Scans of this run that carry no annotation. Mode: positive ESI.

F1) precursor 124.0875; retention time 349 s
	79.052 (6)
	84.957 (7)
	88.021 (11)
	91.024 (9)
	91.114 (5)
	97.029 (8)
	100.033 (7)
	121.047 (13)
	124.089 (100)

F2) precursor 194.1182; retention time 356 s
	80.940 (8)
	111.949 (10)
	135.044 (34)
	135.090 (12)
	152.083 (10)
	170.956 (9)
	177.074 (12)
	194.119 (100)

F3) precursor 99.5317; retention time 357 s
	87.006 (38)
	96.008 (98)
	97.008 (100)
	98.001 (60)

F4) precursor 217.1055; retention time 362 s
	80.948 (10)
	121.992 (7)
	129.981 (9)
	133.927 (4)
	135.930 (14)
	169.949 (6)
	174.956 (19)
	177.004 (25)
	195.018 (12)
	201.088 (11)
	207.093 (14)
	208.976 (5)
	217.107 (100)

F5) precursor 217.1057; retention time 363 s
	80.951 (11)
	114.972 (7)
	133.928 (19)
	136.876 (7)
	140.070 (14)
	147.982 (13)
	148.936 (13)
	151.938 (9)
	152.903 (11)
	174.093 (7)
	174.961 (7)
	174.994 (14)
	188.874 (11)
	193.968 (13)
	194.003 (14)
	194.984 (9)
	195.016 (9)
	207.048 (6)
	211.079 (7)
	217.105 (100)

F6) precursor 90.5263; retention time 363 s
	79.017 (59)
	83.502 (12)
	87.005 (25)
	88.023 (100)
	88.145 (5)

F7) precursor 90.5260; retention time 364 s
	78.000 (16)
	78.999 (15)
	79.017 (39)
	87.003 (30)
	87.988 (14)
	88.023 (100)
	88.120 (5)

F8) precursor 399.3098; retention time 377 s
	79.902 (5)
	166.985 (4)
	180.886 (6)
	201.991 (5)
	203.042 (6)
	204.204 (2)
	215.972 (7)
	222.860 (4)
	230.917 (4)
	240.970 (4)
	262.891 (6)
	271.106 (3)
	292.953 (2)
	293.923 (5)
	302.024 (6)
	321.023 (4)
	324.300 (5)
	362.245 (4)
	368.928 (5)
	375.222 (6)
	380.314 (5)
	396.030 (7)
	397.263 (5)
	399.307 (100)

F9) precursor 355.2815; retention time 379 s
	95.018 (12)
	98.920 (7)
	125.032 (8)
	131.084 (6)
	132.988 (6)
	144.050 (7)
	176.938 (7)
	210.083 (6)
	214.955 (6)
	217.076 (5)
	230.879 (6)
	254.996 (8)
	258.025 (5)
	263.235 (5)
	264.834 (6)
	274.941 (7)
	294.905 (6)
	311.176 (6)
	313.288 (6)
	314.294 (6)
	316.018 (7)
	331.307 (14)
	331.932 (6)
	332.268 (4)
	337.377 (7)
	344.926 (9)
	350.688 (5)
	355.285 (100)

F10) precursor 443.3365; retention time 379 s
	128.958 (6)
	177.017 (6)
	189.018 (10)
	238.882 (6)
	251.143 (7)
	280.944 (5)
	285.111 (4)
	302.970 (6)
	306.274 (3)
	353.885 (6)
	357.229 (4)
	357.965 (3)
	359.007 (4)
	359.244 (4)
	377.979 (3)
	387.039 (4)
	387.119 (5)
	396.371 (7)
	410.953 (6)
	420.067 (6)
	420.982 (4)
	438.067 (3)
	443.334 (100)

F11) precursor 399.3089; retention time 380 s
	80.946 (6)
	125.030 (4)
	149.060 (5)
	160.077 (5)
	164.931 (5)
	174.877 (4)
	209.934 (7)
	239.024 (7)
	270.882 (4)
	270.937 (4)
	311.848 (4)
	322.880 (4)
	330.900 (5)
	338.838 (6)
	338.886 (5)
	344.960 (4)
	355.171 (5)
	358.734 (3)
	358.847 (6)
	359.070 (8)
	362.894 (6)
	363.012 (3)
	366.168 (6)
	368.807 (4)
	376.106 (4)
	394.760 (4)
	397.020 (7)
	399.307 (100)

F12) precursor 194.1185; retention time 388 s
	89.057 (8)
	107.068 (15)
	117.998 (11)
	125.036 (7)
	135.045 (71)
	151.940 (7)
	152.084 (11)
	152.948 (11)
	162.984 (16)
	170.974 (24)
	194.119 (100)

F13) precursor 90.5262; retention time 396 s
	78.000 (21)
	79.018 (44)
	87.003 (42)
	88.004 (19)
	88.023 (100)

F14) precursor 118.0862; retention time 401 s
	104.018 (15)
	118.086 (100)

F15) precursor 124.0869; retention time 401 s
	88.023 (10)
	91.028 (12)
	100.037 (11)
	115.949 (4)
	124.089 (100)

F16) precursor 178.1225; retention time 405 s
	74.931 (6)
	91.053 (9)
	92.058 (8)
	116.003 (7)
	119.050 (8)
	133.946 (5)
	155.974 (10)
	167.029 (10)
	178.124 (100)

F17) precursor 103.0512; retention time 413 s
	79.019 (41)
	88.024 (100)
	89.021 (3)
	97.029 (21)
	100.032 (3)
	103.049 (9)

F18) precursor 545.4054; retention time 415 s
	104.105 (5)
	138.906 (4)
	238.941 (4)
	242.849 (5)
	266.971 (5)
	304.938 (6)
	311.004 (5)
	320.169 (5)
	329.194 (3)
	344.005 (5)
	373.205 (5)
	391.162 (4)
	395.905 (5)
	407.828 (4)
	434.803 (5)
	452.934 (4)
	478.845 (6)
	485.097 (4)
	496.566 (6)
	496.792 (4)
	498.978 (5)
	505.134 (7)
	505.932 (5)
	540.593 (4)
	541.561 (4)
	543.074 (5)
	543.206 (4)
	545.404 (100)

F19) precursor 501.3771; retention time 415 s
	128.949 (2)
	176.933 (2)
	191.015 (2)
	210.996 (2)
	226.950 (3)
	289.941 (2)
	320.073 (2)
	325.180 (2)
	334.092 (2)
	352.023 (2)
	374.838 (2)
	385.274 (2)
	402.829 (2)
	406.269 (3)
	409.090 (2)
	413.800 (2)
	418.962 (3)
	426.797 (2)
	428.781 (2)
	451.166 (2)
	471.813 (3)
	473.732 (2)
	474.327 (4)
	479.352 (3)
	487.125 (3)
	493.107 (2)
	498.107 (2)
	501.374 (100)

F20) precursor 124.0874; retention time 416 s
	79.053 (7)
	84.958 (6)
	88.024 (15)
	109.036 (12)
	124.088 (100)

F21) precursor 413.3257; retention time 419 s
	119.088 (5)
	132.979 (4)
	145.032 (4)
	157.822 (2)
	162.996 (3)
	182.913 (3)
	218.857 (3)
	225.938 (8)
	233.009 (3)
	242.908 (4)
	294.916 (4)
	318.148 (3)
	323.022 (3)
	331.217 (2)
	332.152 (2)
	333.857 (5)
	354.080 (3)
	365.855 (6)
	367.140 (2)
	367.200 (13)
	370.858 (3)
	371.767 (4)
	375.203 (2)
	378.102 (3)
	382.951 (2)
	388.732 (2)
	411.034 (2)
	413.324 (100)

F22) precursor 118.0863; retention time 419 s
	101.045 (4)
	118.086 (100)

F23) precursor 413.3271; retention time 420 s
	135.006 (5)
	179.069 (3)
	198.132 (5)
	198.917 (5)
	206.052 (6)
	207.050 (4)
	216.922 (5)
	232.962 (3)
	267.985 (5)
	268.872 (4)
	312.900 (4)
	326.947 (4)
	352.002 (3)
	369.150 (4)
	380.297 (5)
	388.973 (4)
	389.233 (5)
	397.834 (5)
	411.269 (5)
	413.324 (100)

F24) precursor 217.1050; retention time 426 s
	80.947 (5)
	133.932 (13)
	152.985 (4)
	153.939 (5)
	165.975 (5)
	167.023 (6)
	170.905 (6)
	185.102 (10)
	188.021 (7)
	192.934 (5)
	192.961 (6)
	195.018 (6)
	217.105 (100)

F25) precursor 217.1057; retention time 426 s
	90.974 (8)
	135.930 (3)
	151.943 (18)
	172.089 (6)
	174.933 (5)
	177.020 (5)
	192.968 (5)
	195.019 (8)
	205.996 (9)
	207.057 (7)
	207.123 (6)
	217.103 (100)

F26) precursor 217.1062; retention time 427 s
	80.948 (14)
	125.034 (7)
	133.931 (12)
	135.915 (6)
	174.954 (5)
	177.003 (5)
	192.917 (6)
	192.986 (8)
	195.022 (6)
	202.983 (10)
	207.121 (9)
	212.994 (6)
	217.104 (100)

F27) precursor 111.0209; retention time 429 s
	87.005 (100)
	87.070 (8)
	88.007 (8)
	88.023 (47)
	88.993 (8)
	96.010 (16)
	97.012 (20)
	97.028 (15)
	99.013 (28)
	100.011 (13)
	106.015 (16)
	109.022 (10)

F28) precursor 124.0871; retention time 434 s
	79.014 (8)
	91.029 (9)
	100.946 (6)
	124.088 (100)

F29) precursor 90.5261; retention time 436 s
	79.015 (14)
	87.005 (7)
	88.023 (100)
	89.023 (11)

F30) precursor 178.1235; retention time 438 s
	91.056 (10)
	119.051 (11)
	136.063 (11)
	136.925 (12)
	178.124 (100)

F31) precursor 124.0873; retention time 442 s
	116.971 (5)
	124.087 (100)

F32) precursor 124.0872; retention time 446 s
	95.088 (5)
	124.087 (100)

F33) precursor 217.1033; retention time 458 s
	80.950 (4)
	90.979 (13)
	98.914 (4)
	126.968 (7)
	174.958 (12)
	176.985 (11)
	196.003 (6)
	211.971 (5)
	217.103 (100)

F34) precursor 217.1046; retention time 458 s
	91.017 (7)
	124.991 (7)
	140.995 (9)
	153.929 (5)
	174.920 (11)
	174.949 (6)
	175.967 (11)
	191.924 (7)
	193.001 (6)
	194.961 (7)
	194.979 (5)
	205.015 (6)
	212.988 (6)
	217.107 (100)

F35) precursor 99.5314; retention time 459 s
	82.993 (44)
	87.004 (32)
	88.006 (100)
	88.983 (49)
	92.948 (36)
	97.009 (32)

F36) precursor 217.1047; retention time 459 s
	80.949 (17)
	131.151 (5)
	134.889 (5)
	143.997 (6)
	156.070 (8)
	159.006 (7)
	176.979 (12)
	192.963 (7)
	194.979 (7)
	207.069 (10)
	217.106 (100)

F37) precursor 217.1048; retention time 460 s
	133.977 (8)
	134.956 (6)
	135.065 (11)
	135.925 (8)
	153.936 (15)
	169.951 (6)
	169.984 (5)
	174.953 (9)
	176.970 (7)
	177.020 (5)
	192.967 (9)
	192.998 (5)
	194.982 (6)
	217.104 (100)

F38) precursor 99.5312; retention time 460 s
	79.019 (33)
	88.027 (40)
	96.010 (72)
	97.009 (100)
	97.029 (28)

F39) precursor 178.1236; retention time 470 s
	119.049 (25)
	120.922 (6)
	135.924 (22)
	151.094 (8)
	151.129 (17)
	178.120 (100)

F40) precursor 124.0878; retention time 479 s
	114.031 (10)
	120.985 (5)
	124.086 (100)

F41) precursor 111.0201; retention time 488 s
	79.016 (12)
	87.005 (93)
	88.003 (48)
	96.012 (35)
	97.008 (100)
	97.029 (13)
	98.007 (12)
	99.013 (18)
	100.014 (18)
	105.016 (8)
	106.013 (28)
	108.884 (8)
	109.019 (29)

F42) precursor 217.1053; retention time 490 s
	80.941 (6)
	133.906 (9)
	133.934 (24)
	135.929 (15)
	151.933 (5)
	153.941 (7)
	174.880 (8)
	174.963 (6)
	175.908 (11)
	217.104 (100)

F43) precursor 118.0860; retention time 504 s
	116.971 (13)
	117.959 (3)
	117.980 (12)
	118.087 (100)
	118.125 (5)

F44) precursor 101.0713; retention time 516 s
	76.932 (4)
	79.021 (3)
	88.024 (13)
	97.033 (10)
	98.013 (6)
	101.072 (100)

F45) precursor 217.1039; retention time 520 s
	80.948 (17)
	135.927 (12)
	147.078 (9)
	158.966 (4)
	175.908 (5)
	175.998 (8)
	176.118 (8)
	192.967 (9)
	212.990 (11)
	217.105 (100)

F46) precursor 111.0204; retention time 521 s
	87.003 (37)
	88.004 (55)
	88.027 (12)
	96.008 (30)
	97.009 (100)
	97.086 (14)
	98.006 (10)
	100.011 (48)
	106.016 (51)
	107.049 (5)
	108.109 (9)
	109.019 (46)

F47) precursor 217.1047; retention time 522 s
	80.950 (6)
	152.934 (8)
	174.911 (6)
	174.957 (24)
	175.918 (7)
	217.105 (100)

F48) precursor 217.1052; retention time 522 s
	133.932 (13)
	151.940 (12)
	174.956 (14)
	176.122 (12)
	176.947 (5)
	213.159 (9)
	217.102 (100)

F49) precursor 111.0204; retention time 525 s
	78.000 (15)
	79.001 (24)
	79.022 (17)
	87.005 (28)
	88.006 (29)
	88.028 (19)
	93.005 (7)
	96.011 (29)
	96.068 (11)
	97.009 (36)
	97.030 (15)
	97.083 (8)
	98.011 (22)
	99.007 (16)
	100.014 (11)
	102.132 (15)
	106.016 (100)
	107.017 (12)
	109.018 (56)
	109.035 (17)
	111.021 (14)

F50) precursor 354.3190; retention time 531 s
	76.026 (5)
	81.062 (6)
	89.044 (11)
	95.014 (9)
	98.050 (8)
	113.029 (5)
	113.079 (6)
	118.026 (6)
	131.088 (6)
	135.075 (6)
	146.115 (5)
	147.084 (9)
	162.995 (6)
	194.024 (6)
	196.935 (7)
	203.167 (7)
	213.259 (6)
	216.920 (7)
	217.163 (7)
	227.965 (5)
	239.229 (6)
	247.774 (5)
	313.295 (15)
	329.254 (6)
	331.300 (63)
	332.310 (32)
	349.322 (9)
	354.315 (100)

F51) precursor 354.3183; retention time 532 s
	77.025 (5)
	82.945 (10)
	96.018 (9)
	107.040 (6)
	107.969 (7)
	111.117 (20)
	113.076 (11)
	117.071 (9)
	127.092 (6)
	131.092 (16)
	132.988 (8)
	147.085 (8)
	149.064 (9)
	149.106 (13)
	161.100 (9)
	163.113 (6)
	170.031 (8)
	226.947 (10)
	279.021 (8)
	292.908 (7)
	308.941 (7)
	316.792 (11)
	331.301 (100)
	332.300 (24)
	333.316 (9)
	349.307 (14)
	351.838 (6)
	354.318 (83)

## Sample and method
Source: Mus musculus
Instrument: Bruker impact HD (Q-TOF)
Time: embryonic day 15.5
Dataset: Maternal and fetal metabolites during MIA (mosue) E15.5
